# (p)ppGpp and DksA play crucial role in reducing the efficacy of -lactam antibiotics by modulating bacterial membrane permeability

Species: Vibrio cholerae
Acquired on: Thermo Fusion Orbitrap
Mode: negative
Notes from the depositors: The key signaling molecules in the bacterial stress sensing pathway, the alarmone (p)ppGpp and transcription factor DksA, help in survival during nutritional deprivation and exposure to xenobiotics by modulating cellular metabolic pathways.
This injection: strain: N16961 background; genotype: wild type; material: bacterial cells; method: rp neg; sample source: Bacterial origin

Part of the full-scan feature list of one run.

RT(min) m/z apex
3.41 174.8648 2.5e3
3.41 250.1449 2.5e3
3.44 207.9187 2.9e4
3.44 375.8781 1.6e4
3.44 257.0781 5.5e3
3.44 462.8787 5.2e3
3.44 391.8880 3.4e3
3.44 261.8134 3.1e3
3.44 216.8711 2.6e3
3.47 224.9088 9.6e3
3.47 277.8769 9.1e3
3.47 375.8437 8.2e3
3.47 153.8999 7.5e3
3.47 344.1465 5.1e3
3.47 161.8423 4.1e3
3.47 119.9074 3.6e3
3.47 453.8210 3.5e3
3.47 91.0549 2.6e3
3.50 511.8530 4.5e3
3.50 350.8585 4.1e3
3.50 305.8609 3.9e3
3.50 246.8645 3.4e3
3.50 92.9746 3.4e3
3.53 350.0720 9.1e3
3.53 112.0402 3.7e3
3.53 263.8558 3.5e3
3.53 220.8453 3.3e3
3.53 252.9965 3.2e3
3.53 363.8931 2.9e3
3.53 475.8375 2.7e3
3.53 151.0399 2.6e3
3.56 116.0351 3.2e4
3.56 102.0195 2.9e4
3.56 90.9926 1.9e4
3.56 403.8787 5.6e3
3.56 124.8944 3.2e3
3.56 263.8895 2.8e3
3.59 188.0564 2.7e4
3.59 170.0458 1.7e4
3.59 439.8887 7.8e3
3.59 255.9220 4.5e3
3.59 231.9437 4.2e3
3.59 159.8938 3.7e3
3.59 556.8164 3.5e3
3.59 127.0035 3.5e3
3.59 228.9634 2.9e3
3.59 505.8358 2.6e3
3.62 159.0298 1.5e4
3.62 443.8311 6.0e3
3.62 327.9214 5.6e3
3.62 138.9067 4.8e3
3.62 401.9257 4.7e3
3.62 433.8369 4.5e3
3.62 246.9653 4.3e3
3.62 324.9428 4.2e3
3.62 460.8559 4.1e3
3.62 401.8525 4.1e3
3.62 514.8936 4.1e3
3.62 323.9095 3.9e3
3.62 286.9084 3.8e3
3.62 338.8592 3.0e3
3.65 146.9232 2.1e4
3.65 90.9954 1.0e4
3.65 367.9067 4.3e3
3.65 182.9000 4.2e3
3.65 330.8994 4.2e3
3.65 472.8340 3.8e3
3.65 232.9446 3.3e3
3.65 342.8250 3.2e3
3.65 147.9402 3.1e3
3.65 524.8490 3.1e3
3.65 125.0355 3.0e3
3.65 104.9282 3.0e3
3.65 282.8801 2.7e3
3.65 257.9585 2.6e3
3.68 136.8630 1.5e4
3.68 275.9062 1.3e4
3.68 346.0560 5.3e3
3.68 208.9367 4.0e3
3.68 257.9549 3.9e3
3.68 117.9357 3.7e3
3.68 118.9324 3.4e3
3.68 282.8413 3.3e3
3.68 501.8244 2.6e3
3.68 183.9131 2.3e3
3.71 700.0782 4.2e3
3.71 139.0035 4.0e3
3.71 135.0307 3.7e3
3.71 127.0011 3.4e3
3.71 617.2249 3.3e3
3.71 479.8689 3.2e3
3.71 277.0118 2.6e3
3.71 520.9104 2.4e3
3.74 267.8481 3.2e4
3.74 197.8898 2.4e4
3.74 689.0883 1.1e4
3.74 166.8331 4.6e3
3.74 147.9403 3.4e3
3.77 128.9594 2.7e4
3.77 259.1301 2.6e4
